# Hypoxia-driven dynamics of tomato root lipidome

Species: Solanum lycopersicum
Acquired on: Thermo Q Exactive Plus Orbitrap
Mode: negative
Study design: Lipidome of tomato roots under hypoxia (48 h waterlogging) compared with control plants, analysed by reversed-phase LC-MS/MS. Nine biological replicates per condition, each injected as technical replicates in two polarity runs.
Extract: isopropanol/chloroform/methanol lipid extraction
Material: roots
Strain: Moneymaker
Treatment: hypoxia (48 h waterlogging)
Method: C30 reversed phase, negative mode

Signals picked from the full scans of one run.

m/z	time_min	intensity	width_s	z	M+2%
228.9054	23.05	1.2e5	27	-	-
210.9159	23.05	9.9e4	51	-	-
290.8657	23.05	9.6e4	35	-	-
100.9447	23.05	6.5e4	30	-	-
197.9624	23.05	6.1e4	13	-	-
329.9016	23.05	5.6e4	22	-	-
284.8670	23.05	5.3e4	38	-	-
335.8562	23.05	5.0e4	26	-	-
808.6283	23.08	1.2e5	9	1	-
884.6381	23.08	8.7e4	14	1	-
800.6176	23.10	2.3e5	9	1	15
740.6411	23.10	8.4e4	9	1	-
111.0074	23.10	5.7e4	36	-	-
854.6177	23.10	5.1e4	6	1	-
239.0594	23.13	8.0e4	9	-	-
112.9975	23.13	8.0e4	20	-	-
313.0786	23.13	6.1e4	9	-	-
223.0279	23.13	5.0e4	14	-	-
101.6335	23.15	5.8e4	8	-	-
216.8533	23.18	2.4e5	6	-	-
145.0494	23.25	3.9e5	9	-	-
113.0234	23.25	2.7e5	11	-	-
112.9442	23.28	1.4e5	14	-	-
144.0655	23.28	1.3e5	585	-	-
340.8595	23.31	7.2e4	54	-	-
158.9100	23.31	6.0e4	57	-	-
115.8790	23.31	5.9e4	35	-	-
415.2240	23.33	2.0e5	473	-	-
826.6319	23.33	8.7e4	11	1	-
895.6672	23.36	9.6e4	10	1	-
112.9909	23.36	5.0e4	35	-	-
145.0494	23.39	3.8e5	21	-	-
585.5249	23.39	7.7e4	10	1	-
209.8493	23.39	6.6e4	16	-	-
158.9689	23.39	6.2e4	28	-	-
173.8681	23.39	4.9e4	18	-	-
134.8934	23.41	3.3e5	21	-	-
112.9457	23.41	2.1e5	16	-	-
221.8783	23.41	2.0e5	51	-	-
694.6358	23.41	1.7e5	10	1	-
200.8582	23.41	1.4e5	19	-	-
184.8889	23.41	1.2e5	52	-	-
930.7248	23.41	8.6e4	8	1	-
189.8882	23.41	7.7e4	49	-	-
158.9679	23.41	7.6e4	38	-	-
212.8490	23.41	6.6e4	19	-	-
333.8560	23.41	6.6e4	18	-	-
115.9150	23.41	6.5e4	11	-	-
210.8481	23.41	5.5e4	16	-	-
258.9007	23.44	2.5e5	18	-	-
112.9801	23.44	2.1e5	28	-	-
112.9809	23.44	1.8e5	27	-	-
248.9603	23.44	1.7e5	36	-	-
136.8904	23.44	1.2e5	14	-	-
407.1687	23.44	1.1e5	52	1	-
336.8556	23.44	1.1e5	18	-	-
164.8944	23.44	9.4e4	38	-	-
112.9895	23.44	9.3e4	51	-	-
112.9976	23.44	9.3e4	10	-	-
332.8266	23.44	8.8e4	19	-	-
158.9813	23.44	7.7e4	15	-	-
334.8549	23.44	7.2e4	18	-	-
294.9502	23.44	6.1e4	16	-	-
159.0404	23.44	5.5e4	13	-	-
115.8795	23.44	5.5e4	10	-	-
115.9604	23.44	5.4e4	11	-	-
135.8935	23.44	5.0e4	13	-	-
335.8563	23.44	5.0e4	18	-	-
113.0229	23.47	2.6e5	17	-	-
838.6315	23.47	2.1e5	8	1	-
261.9141	23.47	1.6e5	55	-	-
668.6203	23.47	8.9e4	8	-	-
343.8525	23.47	5.9e4	52	-	-
319.8726	23.47	5.0e4	13	-	-
724.6463	23.49	2.9e5	7	1	-
792.6334	23.49	8.8e4	8	1	-
127.0387	23.57	8.2e4	6	-	-
113.0239	23.61	6.8e4	5	-	-
112.9976	23.62	6.3e4	4	-	-
112.9456	23.65	9.8e4	6	-	-
845.6509	23.65	5.3e4	5	-	-
883.6667	23.66	3.1e5	9	1	19
898.6988	23.66	1.2e5	7	1	21
952.7371	23.66	7.5e4	8	-	-
127.0387	23.67	7.5e4	6	-	-
975.5631	23.70	1.0e5	10	-	-
894.6206	23.70	5.6e4	7	1	-
974.5637	23.70	5.0e4	7	-	-
976.5638	23.74	5.9e4	10	-	-
116.9195	23.77	4.8e5	7	-	-
112.9975	23.77	6.8e4	13	-	-
117.0179	23.78	2.7e5	421	-	-
137.0232	23.78	1.9e5	292	1	-
105.0179	23.78	5.2e4	144	-	-
780.6335	23.81	1.8e5	6	1	-
158.8916	23.81	6.6e4	9	-	-
597.1887	23.84	2.5e5	24	1	12
551.1987	23.84	2.4e5	24	1	-
371.2238	23.84	1.2e5	30	1	-
643.1786	23.84	1.2e5	24	1	-
